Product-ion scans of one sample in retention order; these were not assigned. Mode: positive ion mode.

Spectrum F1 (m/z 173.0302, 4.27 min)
strong (>30%): 99.0036 122.0194 132.0036 150.0141
medium (5-30%): 72.9377 89.9403 104.0089 107.9507 130.9665 131.9683 145.0353 148.9770 149.9787 173.0300
weak (<5%): 71.9299 80.9930 90.9408 90.9481 97.0080 108.9512 125.9611 149.9408

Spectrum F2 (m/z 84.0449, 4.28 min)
strong (>30%): 84.0449
medium (5-30%): 56.0502

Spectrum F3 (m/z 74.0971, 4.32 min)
strong (>30%): 74.0970
medium (5-30%): 56.0502 57.0342 57.0706

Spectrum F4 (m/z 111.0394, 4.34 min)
strong (>30%): 88.0047 97.0099
weak (<5%): 78.9993 106.0149

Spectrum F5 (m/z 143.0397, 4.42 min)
strong (>30%): 118.9676 120.0238
medium (5-30%): 60.9310 71.0268 78.9975 97.0079 102.0134 119.9679 138.0343
weak (<5%): 60.9870 100.9570 125.0233

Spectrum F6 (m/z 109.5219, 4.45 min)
strong (>30%): 87.0045
medium (5-30%): 71.9408 74.9982 77.9992 96.0097 98.0140
weak (<5%): 72.9375 86.0069

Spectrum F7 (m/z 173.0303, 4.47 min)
strong (>30%): 122.0194 132.0036 150.0141
medium (5-30%): 72.9377 89.9403 90.9481 99.0036 104.0089 107.9508 108.9512 125.9611 130.9665 131.9680 145.0352 148.9770 149.9787 173.0300
weak (<5%): 71.9299 80.9931 149.9412 149.9608

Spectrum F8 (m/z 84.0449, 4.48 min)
strong (>30%): 84.0449
medium (5-30%): 56.0502

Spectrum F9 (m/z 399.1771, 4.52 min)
strong (>30%): 399.1771
weak (<5%): 56.9655 74.9309 92.0308 242.0238 307.1551

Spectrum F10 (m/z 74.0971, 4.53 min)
strong (>30%): 74.0970
medium (5-30%): 56.0502 57.0342 57.0706

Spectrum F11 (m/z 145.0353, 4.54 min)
strong (>30%): 122.0193
medium (5-30%): 62.9297 78.9976 97.0080 121.9663 145.0353
weak (<5%): 60.9871 104.0089 140.0297

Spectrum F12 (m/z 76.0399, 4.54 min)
strong (>30%): 58.0295 76.0399
medium (5-30%): 58.0658 69.8970

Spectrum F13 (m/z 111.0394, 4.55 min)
strong (>30%): 88.0046 97.0099
weak (<5%): 78.9992 106.0154

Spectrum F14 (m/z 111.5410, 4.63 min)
strong (>30%): 88.0047 89.0023 97.0099 98.0076
weak (<5%): 78.9994 100.0136 106.0150 107.0128

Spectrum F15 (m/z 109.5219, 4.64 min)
strong (>30%): 87.0045
medium (5-30%): 67.0549 74.9982 77.9993 96.0097 98.0140

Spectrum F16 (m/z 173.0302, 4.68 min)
strong (>30%): 99.0036 122.0194 132.0036 150.0141
medium (5-30%): 72.9376 89.9403 104.0090 107.9507 125.9606 130.9666 131.9684 145.0352 148.9769 149.9787 173.0296
weak (<5%): 90.9037 90.9408 90.9481 97.0080

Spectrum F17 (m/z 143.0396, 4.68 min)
strong (>30%): 97.0080 118.9676 120.0236
medium (5-30%): 69.0340 70.9004 70.9038 78.9977 86.0932 94.9144 102.0133 111.1308 125.0232 128.8424 138.0341

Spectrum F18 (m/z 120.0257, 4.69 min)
strong (>30%): 78.9314 92.0498 97.9130 102.0913 103.0545

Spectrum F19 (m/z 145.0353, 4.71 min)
strong (>30%): 122.0194
medium (5-30%): 62.9298 78.9977 97.0080 121.9663 145.0352
weak (<5%): 60.9872 104.0087 140.0297

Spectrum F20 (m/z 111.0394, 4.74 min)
strong (>30%): 88.0047 97.0099
weak (<5%): 106.0149

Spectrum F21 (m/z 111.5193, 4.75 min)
strong (>30%): 88.0047 89.0024 97.0099 98.0076
weak (<5%): 78.9992

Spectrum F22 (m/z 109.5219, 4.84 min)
strong (>30%): 87.0044
medium (5-30%): 71.9408 74.9982 77.9993 96.0096 98.0140
weak (<5%): 67.0548 72.9377 82.0656 86.0068

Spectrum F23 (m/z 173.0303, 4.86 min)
strong (>30%): 99.0037 122.0194 132.0036 150.0142
medium (5-30%): 72.9377 89.9403 107.9508 125.9611 130.9666 131.9680 145.0352 148.9771 149.9795 173.0301
weak (<5%): 71.9299 80.9932 90.9409 90.9480 97.0081 104.0090 108.9511 126.9616

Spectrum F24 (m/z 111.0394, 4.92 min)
strong (>30%): 88.0047 97.0099
weak (<5%): 78.9993

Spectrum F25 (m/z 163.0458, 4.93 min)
strong (>30%): 116.9663 139.9822 140.0298 163.0459
medium (5-30%): 80.9306 80.9455 98.9558 105.0338 121.9570 122.0191 138.0342
weak (<5%): 84.9602

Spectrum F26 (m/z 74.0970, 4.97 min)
strong (>30%): 74.0970
medium (5-30%): 56.0502 57.0342 57.0706
weak (<5%): 70.1993

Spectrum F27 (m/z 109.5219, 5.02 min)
strong (>30%): 87.0044
medium (5-30%): 74.9981 77.9993 96.0096 98.0139
weak (<5%): 67.0548 71.9407 72.9377 84.0033 86.0068

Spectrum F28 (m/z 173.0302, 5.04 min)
strong (>30%): 122.0194 132.0036 150.0141
medium (5-30%): 72.9377 80.9931 89.9403 99.0036 104.0089 107.9507 125.9612 130.9664 131.9681 145.0352 148.9770 149.9787 173.0300
weak (<5%): 71.9299 90.9480 97.0080 108.9513

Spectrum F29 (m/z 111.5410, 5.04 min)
strong (>30%): 88.0047 89.0023 97.0098 98.0075
weak (<5%): 78.9992 79.9971 100.0134 107.0128

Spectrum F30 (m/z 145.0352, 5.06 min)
strong (>30%): 122.0193
medium (5-30%): 62.9297 78.9975 97.0079 121.9663 145.0352
weak (<5%): 60.9872 103.9558 104.0090 140.0296

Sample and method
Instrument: Q Exactive
Preparation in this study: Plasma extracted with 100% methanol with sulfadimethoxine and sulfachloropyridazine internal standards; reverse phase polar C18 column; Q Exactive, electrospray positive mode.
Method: polar C18, positive mode, Q Exactive
Run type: pooled QC
Title: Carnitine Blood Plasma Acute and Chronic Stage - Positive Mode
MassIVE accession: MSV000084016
